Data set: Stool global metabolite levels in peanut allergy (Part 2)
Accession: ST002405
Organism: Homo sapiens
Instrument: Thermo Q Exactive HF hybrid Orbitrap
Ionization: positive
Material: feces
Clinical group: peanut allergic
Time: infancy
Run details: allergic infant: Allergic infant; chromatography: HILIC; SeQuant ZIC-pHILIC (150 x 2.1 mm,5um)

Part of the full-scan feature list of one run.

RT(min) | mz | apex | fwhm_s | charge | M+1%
13.02 | 289.1602 | 9.1e4 | 15 | - | -
13.04 | 351.1770 | 2.7e5 | 17 | 1 | 10
13.04 | 289.1631 | 1.0e5 | 13 | - | -
13.06 | 372.1116 | 1.1e5 | 35 | - | -
13.08 | 146.1178 | 5.9e5 | 7 | - | -
13.08 | 148.0608 | 5.6e5 | 5 | - | -
13.08 | 264.1201 | 1.4e5 | 5 | - | -
13.08 | 264.1174 | 1.3e5 | 5 | - | -
13.08 | 118.0634 | 9.6e4 | 8 | - | -
13.10 | 262.1518 | 2.1e5 | 5 | - | -
13.10 | 207.1497 | 2.0e5 | 8 | - | -
13.13 | 162.0765 | 3.8e5 | 19 | - | -
13.13 | 234.1457 | 1.9e5 | 13 | 1 | 12
13.13 | 169.0330 | 1.4e5 | 18 | - | -
13.15 | 218.1502 | 4.0e5 | 10 | - | -
13.15 | 224.1133 | 3.9e5 | 16 | - | -
13.15 | 204.1348 | 2.7e5 | 13 | - | -
13.17 | 234.1438 | 1.1e5 | 17 | 1 | 20
13.21 | 281.0967 | 1.6e5 | 14 | 1 | 9
13.23 | 309.1644 | 2.2e5 | 18 | 1 | 10
13.23 | 278.1234 | 1.3e5 | 27 | 1 | 10
13.26 | 171.1130 | 4.3e5 | 152 | - | -
13.26 | 309.1664 | 2.8e5 | 18 | 1 | 8
13.26 | 146.9808 | 2.5e5 | 18 | - | -
13.26 | 281.0991 | 1.4e5 | 14 | 1 | 10
13.26 | 239.0145 | 1.3e5 | 29 | - | -
13.26 | 105.0704 | 1.2e5 | 8 | - | -
13.26 | 278.1258 | 1.1e5 | 25 | 1 | 11
13.26 | 180.0448 | 9.4e4 | 14 | - | -
13.26 | 275.1700 | 9.3e4 | 17 | - | -
13.28 | 214.0911 | 1.9e5 | 53 | - | -
13.28 | 86.0971 | 1.4e5 | 37 | - | -
13.28 | 262.1410 | 9.0e4 | 17 | - | -
13.30 | 239.0129 | 1.2e5 | 26 | - | -
13.32 | 511.1647 | 3.5e5 | 35 | 1 | 16
13.32 | 374.1310 | 1.6e5 | 16 | 1 | 14
13.32 | 244.0784 | 1.0e5 | 4 | - | -
13.34 | 304.1619 | 2.8e5 | 9 | 1 | 11
13.34 | 230.1870 | 1.6e5 | 17 | - | -
13.34 | 379.0867 | 9.9e4 | 14 | - | -
13.37 | 374.1275 | 1.5e5 | 16 | 1 | 14
13.41 | 527.1567 | 2.2e5 | 25 | 1 | 22
13.41 | 304.1626 | 1.9e5 | 5 | 1 | 9
13.43 | 105.0704 | 3.6e5 | 9 | - | -
13.43 | 194.0664 | 3.2e5 | 15 | - | -
13.43 | 527.1604 | 2.4e5 | 21 | 1 | 19
13.43 | 165.0884 | 1.6e5 | 42 | - | -
13.43 | 289.0677 | 1.4e5 | 21 | - | -
13.45 | 279.1556 | 3.1e5 | 16 | 1 | 8
13.45 | 144.1023 | 1.8e5 | 18 | - | -
13.45 | 289.0651 | 1.3e5 | 20 | - | -
13.45 | 249.1455 | 9.7e4 | 20 | - | -
13.48 | 233.1505 | 8.7e4 | 14 | - | -
13.52 | 105.0704 | 5.4e5 | 5 | - | -
13.52 | 276.1559 | 3.4e5 | 16 | 1 | 10
13.52 | 105.0428 | 2.2e5 | 32 | - | -
13.52 | 248.1426 | 1.6e5 | 15 | - | -
13.52 | 383.1139 | 9.4e4 | 16 | - | -
13.56 | 105.0744 | 6.4e5 | 5 | - | -
13.56 | 146.1179 | 5.9e5 | 5 | - | -
13.56 | 148.0608 | 4.1e5 | 5 | - | -
13.56 | 264.1201 | 1.4e5 | 8 | - | -
13.56 | 264.1174 | 1.3e5 | 8 | - | -
13.56 | 176.1035 | 1.1e5 | 5 | - | -
13.56 | 100.1127 | 1.0e5 | 99 | - | -
13.59 | 279.1562 | 2.4e5 | 9 | - | -
13.61 | 169.0974 | 2.5e5 | 144 | 1 | 7
13.61 | 144.1023 | 1.9e5 | 24 | - | -
13.61 | 147.1132 | 1.4e5 | 21 | - | -
13.61 | 249.1436 | 1.0e5 | 25 | - | -
13.61 | 466.2121 | 9.5e4 | 14 | 1 | 24
13.63 | 213.0986 | 4.2e5 | 114 | - | -
13.63 | 86.0971 | 2.9e5 | 8 | - | -
13.63 | 314.1095 | 1.2e5 | 12 | - | -
13.63 | 147.1133 | 1.2e5 | 11 | - | -
13.63 | 319.0618 | 1.1e5 | 12 | - | -
13.63 | 319.0651 | 1.0e5 | 9 | - | -
13.63 | 166.1076 | 1.0e5 | 19 | - | -
13.66 | 295.1485 | 1.9e5 | 20 | 1 | 14
13.66 | 314.1064 | 1.1e5 | 14 | - | -
13.66 | 248.1864 | 8.9e4 | 9 | - | -
13.72 | 295.1510 | 1.7e5 | 16 | - | -
13.74 | 319.1623 | 2.2e5 | 15 | 1 | 12
13.74 | 230.1867 | 2.0e5 | 15 | - | -
13.74 | 246.2503 | 1.3e5 | 19 | 1 | 14
13.76 | 319.1596 | 2.1e5 | 18 | 1 | 13
13.76 | 159.1126 | 1.7e5 | 9 | - | -
13.76 | 180.0447 | 1.5e5 | 20 | - | -
13.76 | 248.1863 | 1.2e5 | 19 | - | -
13.76 | 123.1002 | 9.4e4 | 16 | - | -
13.78 | 142.1230 | 3.5e5 | 21 | 1 | 7
13.78 | 159.1858 | 1.6e5 | 10 | 1 | 7
13.78 | 657.2253 | 9.1e4 | 21 | 1 | 30
13.78 | 254.1243 | 8.9e4 | 25 | - | -
13.78 | 520.1900 | 8.8e4 | 27 | 1 | 28
13.80 | 86.0971 | 4.7e5 | 21 | - | -
13.80 | 246.1134 | 1.3e5 | 12 | - | -
13.80 | 246.2531 | 1.0e5 | 9 | - | -
13.80 | 376.1429 | 9.3e4 | 12 | - | -
13.82 | 120.0659 | 1.7e5 | 55 | - | -
13.82 | 158.1293 | 1.0e5 | 30 | - | -
13.84 | 214.0910 | 1.8e5 | 52 | - | -
13.84 | 290.1695 | 1.7e5 | 23 | 1 | 16
13.84 | 160.1467 | 1.4e5 | 18 | - | -
13.86 | 290.1720 | 1.8e5 | 20 | 1 | 15
13.86 | 254.1221 | 1.2e5 | 23 | 1 | 17
13.88 | 159.1130 | 1.8e5 | 13 | 1 | 10
13.88 | 185.1651 | 1.1e5 | 20 | - | -
13.90 | 159.1865 | 1.0e5 | 7 | - | -
13.92 | 159.1139 | 9.6e4 | 24 | 1 | 19
13.97 | 365.1036 | 1.9e5 | 17 | 1 | 10
13.99 | 86.0606 | 2.9e5 | 48 | - | -
14.01 | 365.1068 | 1.6e5 | 18 | 1 | 12
14.03 | 203.0530 | 1.4e5 | 9 | - | -
14.06 | 164.0670 | 4.3e5 | 81 | - | -
14.06 | 152.1285 | 2.4e5 | 70 | - | -
14.06 | 180.0447 | 1.6e5 | 53 | - | -
14.06 | 185.1653 | 1.3e5 | 12 | - | -
14.06 | 137.9841 | 8.9e4 | 12 | - | -
14.08 | 132.1386 | 2.4e5 | 18 | - | -
14.12 | 168.9464 | 9.6e4 | 47 | - | -
14.15 | 338.1732 | 1.5e5 | 16 | 1 | 16
14.23 | 97.9919 | 1.6e5 | 52 | - | -
14.26 | 205.1185 | 6.1e5 | 12 | 1 | 4
14.26 | 234.1074 | 1.0e5 | 8 | - | -
14.30 | 131.1181 | 3.3e5 | 18 | - | -
14.30 | 291.0830 | 1.1e5 | 13 | 1 | 13
14.32 | 291.0804 | 8.9e4 | 14 | 1 | 16
14.34 | 116.0710 | 2.4e5 | 26 | - | -
14.36 | 309.1652 | 6.1e5 | 12 | 1 | 8
14.36 | 146.9804 | 3.5e5 | 133 | - | -
14.36 | 292.1007 | 1.0e5 | 13 | 1 | 18
14.36 | 145.1648 | 9.2e4 | 8 | - | -
14.39 | 292.1036 | 1.0e5 | 10 | 1 | 18
14.43 | 234.1085 | 1.9e5 | 17 | - | -
14.47 | 238.0370 | 1.7e5 | 10 | 1 | 10
14.52 | 238.0381 | 1.5e5 | 15 | - | -
14.54 | 145.1024 | 1.5e5 | 17 | - | -
14.54 | 145.1657 | 1.5e5 | 6 | - | -
14.56 | 171.1494 | 2.3e5 | 174 | - | -
14.56 | 212.1398 | 9.7e4 | 22 | - | -
14.56 | 137.9841 | 9.5e4 | 30 | - | -
14.58 | 72.0815 | 5.1e5 | 141 | - | -
14.58 | 152.1282 | 3.3e5 | 67 | - | -
14.58 | 226.1548 | 2.7e5 | 10 | 1 | 9
14.58 | 191.1027 | 2.0e5 | 14 | 1 | 10
14.58 | 97.9918 | 1.7e5 | 29 | - | -
14.58 | 214.0913 | 1.6e5 | 37 | - | -
14.60 | 145.1017 | 1.6e5 | 5 | - | -
14.62 | 374.1303 | 8.9e4 | 22 | - | -
14.69 | 227.0156 | 3.7e5 | 17 | - | -
14.69 | 226.1549 | 2.4e5 | 7 | - | -
14.69 | 279.1559 | 2.2e5 | 22 | 1 | 11
14.69 | 120.0660 | 1.4e5 | 5 | - | -
14.69 | 374.1269 | 1.0e5 | 24 | 1 | 17
14.71 | 227.0164 | 5.0e5 | 15 | - | -
14.71 | 279.1535 | 2.3e5 | 20 | 1 | 11
14.71 | 145.1648 | 2.1e5 | 7 | - | -
14.71 | 248.0750 | 1.1e5 | 17 | - | -
14.73 | 269.1401 | 9.1e4 | 19 | - | -
14.75 | 248.0771 | 1.2e5 | 15 | - | -
14.75 | 262.1380 | 1.1e5 | 13 | 1 | 15
14.79 | 262.1404 | 1.4e5 | 12 | - | -
14.79 | 164.9204 | 1.1e5 | 6 | - | -
14.82 | 120.0658 | 1.2e5 | 18 | - | -
14.84 | 145.1027 | 4.3e5 | 5 | - | -
14.86 | 142.9387 | 4.3e5 | 21 | - | -
14.86 | 213.0984 | 2.7e5 | 19 | - | -
14.86 | 148.0604 | 1.2e5 | 29 | - | -
14.88 | 145.1159 | 1.1e5 | 7 | - | -
14.90 | 257.9307 | 9.7e4 | 15 | - | -
14.92 | 145.1513 | 1.1e5 | 11 | - | -
14.94 | 145.1646 | 5.8e5 | 15 | - | -
14.94 | 101.1078 | 9.5e4 | 15 | - | -
14.96 | 144.9828 | 3.3e5 | 6 | - | -
14.96 | 129.1106 | 1.7e5 | 17 | - | -
14.96 | 145.0709 | 1.4e5 | 10 | - | -
14.96 | 133.0279 | 1.4e5 | 11 | - | -
14.96 | 183.9653 | 9.1e4 | 21 | - | -
14.98 | 240.0704 | 5.5e5 | 12 | 1 | 8
14.98 | 137.9832 | 1.3e5 | 18 | - | -
14.98 | 354.2826 | 1.2e5 | 23 | - | -
14.98 | 252.9755 | 9.6e4 | 11 | - | -
14.98 | 144.7203 | 9.1e4 | 18 | - | -
15.00 | 240.0715 | 5.6e5 | 14 | 1 | 8
15.00 | 262.8862 | 9.9e4 | 17 | - | -
15.02 | 168.0294 | 2.1e5 | 9 | - | -
15.02 | 180.1598 | 1.0e5 | 32 | - | -
15.04 | 164.9206 | 1.2e5 | 14 | - | -
15.06 | 145.1531 | 1.2e5 | 17 | - | -
15.06 | 145.0701 | 1.1e5 | 24 | - | -
15.09 | 245.0273 | 1.9e5 | 13 | - | -
15.09 | 144.7186 | 1.4e5 | 21 | - | -
15.09 | 145.5502 | 1.2e5 | 18 | - | -
15.09 | 287.1615 | 1.1e5 | 31 | - | -
15.11 | 205.1548 | 5.2e5 | 20 | 1 | 9
15.11 | 245.0253 | 1.7e5 | 15 | - | -
15.11 | 337.1724 | 1.5e5 | 9 | - | -
15.11 | 180.0445 | 1.3e5 | 17 | - | -
15.11 | 145.1968 | 8.9e4 | 21 | - | -
15.13 | 180.1597 | 9.1e4 | 14 | - | -
15.15 | 76.0643 | 1.6e5 | 13 | - | -
15.15 | 337.1694 | 1.5e5 | 9 | - | -
15.15 | 76.0881 | 1.2e5 | 9 | - | -
15.19 | 213.0983 | 2.2e5 | 26 | - | -
15.19 | 142.0977 | 1.7e5 | 43 | - | -
15.19 | 371.1027 | 9.2e4 | 18 | - | -
15.21 | 145.1656 | 4.8e5 | 9 | - | -
15.21 | 169.0975 | 1.7e5 | 23 | - | -
15.23 | 287.1642 | 1.0e5 | 33 | - | -
15.25 | 76.0648 | 1.4e5 | 10 | - | -
15.28 | 375.0511 | 4.2e5 | 18 | 1 | 12
15.28 | 76.0645 | 1.6e5 | 14 | - | -
15.30 | 145.1022 | 3.7e5 | 10 | - | -
15.30 | 199.0217 | 1.1e5 | 9 | - | -
15.30 | 116.0710 | 1.1e5 | 12 | - | -
15.32 | 76.0643 | 1.6e5 | 12 | - | -
15.32 | 188.6168 | 9.6e4 | 7 | - | -
15.32 | 634.1801 | 8.9e4 | 21 | 1 | 22
15.34 | 221.0020 | 1.2e5 | 16 | - | -
15.34 | 76.0886 | 1.2e5 | 8 | - | -
15.37 | 72.0451 | 1.3e5 | 23 | - | -
15.37 | 221.0038 | 9.7e4 | 16 | - | -
15.37 | 188.6178 | 8.8e4 | 20 | - | -
15.39 | 375.2215 | 1.9e5 | 14 | 1 | 15
15.41 | 260.1960 | 4.8e5 | 17 | 1 | 8
15.43 | 131.0904 | 1.8e5 | 9 | - | -
15.43 | 131.1445 | 1.4e5 | 7 | - | -
15.43 | 205.1553 | 1.1e5 | 13 | - | -
15.45 | 171.1493 | 1.5e5 | 10 | - | -
15.45 | 93.0745 | 1.2e5 | 18 | 1 | 9
15.45 | 104.0879 | 1.2e5 | 8 | - | -
15.45 | 105.0426 | 1.1e5 | 15 | - | -
15.47 | 104.1264 | 1.9e5 | 5 | - | -
15.47 | 145.1695 | 1.0e5 | 22 | - | -
15.49 | 74.0607 | 2.7e5 | 48 | - | -
15.49 | 106.0866 | 1.9e5 | 25 | - | -
15.51 | 104.0885 | 2.0e5 | 5 | - | -
15.51 | 536.1791 | 1.2e5 | 15 | 1 | 19
15.58 | 171.1495 | 1.5e5 | 9 | - | -
15.58 | 86.0607 | 1.0e5 | 10 | - | -
15.60 | 536.1841 | 1.1e5 | 21 | - | -
15.60 | 180.0448 | 1.0e5 | 15 | - | -
15.60 | 250.0564 | 9.6e4 | 12 | - | -
15.62 | 131.1440 | 4.5e5 | 5 | - | -
15.62 | 130.7617 | 1.4e5 | 13 | - | -
15.62 | 131.4750 | 1.2e5 | 12 | - | -
15.64 | 104.0881 | 4.8e5 | 7 | 1 | 7
15.64 | 131.1462 | 3.5e5 | 7 | - | -
15.64 | 104.1273 | 2.4e5 | 6 | - | -
15.64 | 163.1332 | 2.0e5 | 16 | - | -
15.64 | 116.0710 | 1.4e5 | 23 | - | -
15.64 | 354.2861 | 9.9e4 | 37 | - | -
15.66 | 104.1267 | 5.0e5 | 13 | - | -
15.66 | 131.1719 | 1.3e5 | 21 | - | -
15.66 | 105.1044 | 1.3e5 | 21 | - | -
15.68 | 250.1656 | 1.5e5 | 25 | 1 | 14
15.68 | 169.0974 | 1.4e5 | 23 | - | -
15.68 | 114.0695 | 1.1e5 | 11 | - | -
15.72 | 354.2831 | 1.4e5 | 68 | - | -
15.72 | 153.0999 | 1.2e5 | 18 | - | -
15.74 | 250.1632 | 1.9e5 | 23 | 1 | 11
15.74 | 104.1264 | 1.8e5 | 5 | 1 | 10
15.74 | 168.9461 | 1.5e5 | 22 | - | -
15.74 | 139.0867 | 1.3e5 | 22 | - | -
15.76 | 104.0883 | 4.9e5 | 14 | - | -
15.76 | 137.9839 | 1.3e5 | 28 | - | -
15.76 | 128.0704 | 1.0e5 | 39 | - | -
15.78 | 164.0670 | 2.9e5 | 17 | - | -
15.78 | 171.1130 | 1.6e5 | 16 | - | -
15.78 | 100.1126 | 1.3e5 | 27 | - | -
15.78 | 116.0709 | 1.3e5 | 17 | - | -
15.78 | 147.1128 | 1.2e5 | 10 | - | -
15.80 | 104.1267 | 4.3e5 | 9 | 1 | 4
15.80 | 206.1524 | 3.3e5 | 23 | 2 | 21
15.80 | 104.0876 | 2.8e5 | 6 | - | -
15.80 | 163.1331 | 1.6e5 | 14 | - | -
15.80 | 171.1493 | 1.6e5 | 12 | - | -
15.80 | 130.7617 | 1.5e5 | 5 | - | -
15.80 | 131.4758 | 1.3e5 | 16 | - | -
15.80 | 131.1722 | 1.1e5 | 11 | - | -
15.80 | 114.1138 | 1.0e5 | 18 | - | -
15.80 | 89.0716 | 1.0e5 | 5 | - | -
15.82 | 206.1508 | 3.2e5 | 22 | 2 | 22
15.82 | 153.1000 | 1.0e5 | 14 | - | -
15.84 | 131.0913 | 6.3e5 | 7 | - | -
15.84 | 250.1462 | 1.2e5 | 21 | - | -
15.84 | 131.0634 | 1.1e5 | 27 | - | -
15.86 | 97.9918 | 2.1e5 | 52 | - | -
15.86 | 86.0969 | 1.6e5 | 14 | - | -
15.86 | 142.0977 | 9.8e4 | 10 | - | -
15.86 | 122.0067 | 9.3e4 | 7 | - | -
15.86 | 159.1492 | 9.2e4 | 9 | - | -
15.86 | 300.6428 | 9.0e4 | 10 | - | -
15.88 | 147.1130 | 1.0e5 | 6 | - | -
15.88 | 106.0867 | 8.8e4 | 10 | - | -
15.90 | 104.1261 | 2.3e5 | 5 | - | -
15.90 | 131.1466 | 1.3e5 | 7 | - | -
15.99 | 131.0916 | 2.3e5 | 10 | - | -
15.99 | 104.0886 | 1.2e5 | 13 | - | -
16.03 | 309.1636 | 1.3e5 | 52 | - | -
16.05 | 89.1078 | 5.1e5 | 50 | - | -
16.05 | 131.0910 | 2.0e5 | 12 | - | -
16.05 | 131.1459 | 1.6e5 | 8 | - | -
16.05 | 156.0770 | 1.3e5 | 13 | - | -
16.05 | 309.1665 | 1.2e5 | 51 | 1 | 15
16.09 | 260.1953 | 1.2e5 | 18 | - | -
16.12 | 130.6024 | 5.5e5 | 21 | - | -
16.12 | 213.0987 | 2.1e5 | 17 | - | -
16.12 | 86.0970 | 1.6e5 | 15 | - | -
16.12 | 121.0652 | 1.5e5 | 7 | - | -
16.12 | 147.1132 | 9.5e4 | 17 | - | -
16.14 | 152.1284 | 2.5e5 | 19 | - | -
16.16 | 159.1496 | 1.2e5 | 34 | 1 | 10
16.16 | 302.1722 | 9.6e4 | 22 | 1 | 17
16.18 | 86.0970 | 1.7e5 | 5 | - | -
16.18 | 219.1704 | 1.3e5 | 21 | 1 | 8
16.18 | 214.0913 | 1.2e5 | 36 | - | -
16.18 | 302.1693 | 1.0e5 | 25 | 1 | 16
16.20 | 260.1978 | 8.8e4 | 25 | 1 | 16
16.22 | 122.0715 | 1.3e5 | 6 | - | -
16.25 | 171.1131 | 2.7e5 | 79 | - | -
16.25 | 114.1282 | 9.4e4 | 35 | - | -
16.29 | 156.0772 | 1.9e5 | 29 | - | -
16.31 | 180.0448 | 1.3e5 | 20 | - | -
16.33 | 89.1080 | 5.7e5 | 65 | - | -
16.33 | 97.9919 | 2.4e5 | 31 | - | -
16.33 | 145.1702 | 2.4e5 | 22 | - | -
16.33 | 86.0971 | 1.9e5 | 31 | - | -
16.33 | 169.0975 | 1.6e5 | 33 | - | -
16.36 | 213.0986 | 2.1e5 | 37 | 1 | 8
16.36 | 122.0717 | 1.7e5 | 18 | - | -
16.36 | 100.1127 | 9.4e4 | 88 | - | -
16.38 | 204.1539 | 4.9e5 | 17 | - | -
16.38 | 146.9806 | 3.2e5 | 70 | - | -
16.38 | 137.9842 | 1.8e5 | 38 | - | -
16.38 | 86.0607 | 1.3e5 | 54 | - | -
16.46 | 169.0976 | 1.4e5 | 28 | 1 | 9
16.49 | 102.1032 | 9.6e4 | 24 | - | -
16.49 | 214.0905 | 9.3e4 | 41 | - | -
16.51 | 202.9222 | 1.0e5 | 31 | - | -
16.53 | 214.0916 | 8.7e4 | 68 | - | -
16.55 | 97.9919 | 2.5e5 | 9 | - | -
16.62 | 156.0772 | 1.5e5 | 16 | - | -
16.62 | 117.1027 | 1.1e5 | 8 | - | -
16.64 | 105.0429 | 1.2e5 | 36 | - | -
16.80 | 123.0407 | 5.7e5 | 77 | 1 | 2
16.80 | 118.0656 | 1.5e5 | 16 | - | -
16.82 | 147.1132 | 1.8e5 | 25 | - | -
16.82 | 213.0985 | 1.5e5 | 25 | 1 | 12
16.82 | 121.0891 | 9.6e4 | 17 | - | -
16.82 | 121.0416 | 9.3e4 | 11 | - | -
16.86 | 138.0619 | 1.1e5 | 6 | - | -
16.91 | 117.1027 | 3.9e5 | 22 | - | -
16.91 | 86.0971 | 1.4e5 | 10 | - | -
16.91 | 156.0772 | 9.0e4 | 15 | - | -
16.93 | 118.0656 | 1.7e5 | 22 | - | -
16.93 | 234.0772 | 1.2e5 | 64 | - | -
16.95 | 152.0921 | 3.1e5 | 32 | - | -
16.95 | 88.0763 | 2.5e5 | 86 | - | -
16.95 | 182.1027 | 2.1e5 | 29 | - | -
16.95 | 142.0979 | 1.1e5 | 83 | - | -
16.97 | 91.0549 | 1.1e5 | 37 | - | -
16.99 | 97.9920 | 2.5e5 | 27 | - | -
16.99 | 103.0548 | 1.9e5 | 34 | - | -
16.99 | 202.9217 | 9.3e4 | 14 | - | -
17.01 | 265.1125 | 2.2e5 | 19 | - | -
17.01 | 121.0415 | 1.0e5 | 5 | - | -
17.04 | 138.1205 | 1.2e5 | 29 | - | -
17.08 | 138.0629 | 1.0e5 | 8 | - | -
17.08 | 121.0416 | 9.3e4 | 8 | - | -
17.08 | 142.9485 | 8.8e4 | 41 | - | -
17.10 | 102.0920 | 1.3e5 | 27 | - | -
17.12 | 164.1285 | 6.5e5 | 23 | 1 | 4
17.12 | 180.0448 | 1.4e5 | 32 | 1 | 5
17.14 | 86.0971 | 1.6e5 | 19 | - | -
17.14 | 138.1209 | 1.1e5 | 19 | - | -
17.14 | 186.9445 | 9.8e4 | 16 | - | -
17.14 | 121.0889 | 9.7e4 | 8 | - | -
17.16 | 144.6181 | 1.1e5 | 22 | - | -
17.18 | 189.1123 | 1.4e5 | 15 | - | -
17.18 | 121.0410 | 1.0e5 | 20 | - | -
17.20 | 84.0814 | 9.8e4 | 11 | - | -
17.24 | 202.9217 | 1.3e5 | 24 | - | -
17.26 | 130.0867 | 2.5e5 | 15 | - | -
17.26 | 169.0976 | 1.5e5 | 46 | - | -
17.26 | 213.0987 | 1.3e5 | 39 | - | -
17.26 | 84.0814 | 1.1e5 | 5 | - | -
17.31 | 86.0970 | 1.5e5 | 12 | - | -
17.31 | 190.1575 | 1.2e5 | 10 | - | -
17.33 | 187.1561 | 1.2e5 | 8 | - | -
17.35 | 130.0866 | 2.7e5 | 9 | - | -
17.35 | 180.1599 | 8.9e4 | 27 | - | -
17.37 | 177.1237 | 3.9e5 | 19 | 1 | 4
17.37 | 189.2058 | 1.1e5 | 10 | 1 | 12
17.37 | 190.1578 | 1.1e5 | 6 | - | -
17.48 | 70.0659 | 1.5e5 | 9 | - | -
17.48 | 213.0990 | 1.4e5 | 22 | - | -
17.50 | 133.0691 | 9.0e4 | 9 | - | -
17.54 | 177.0873 | 2.6e5 | 19 | - | -
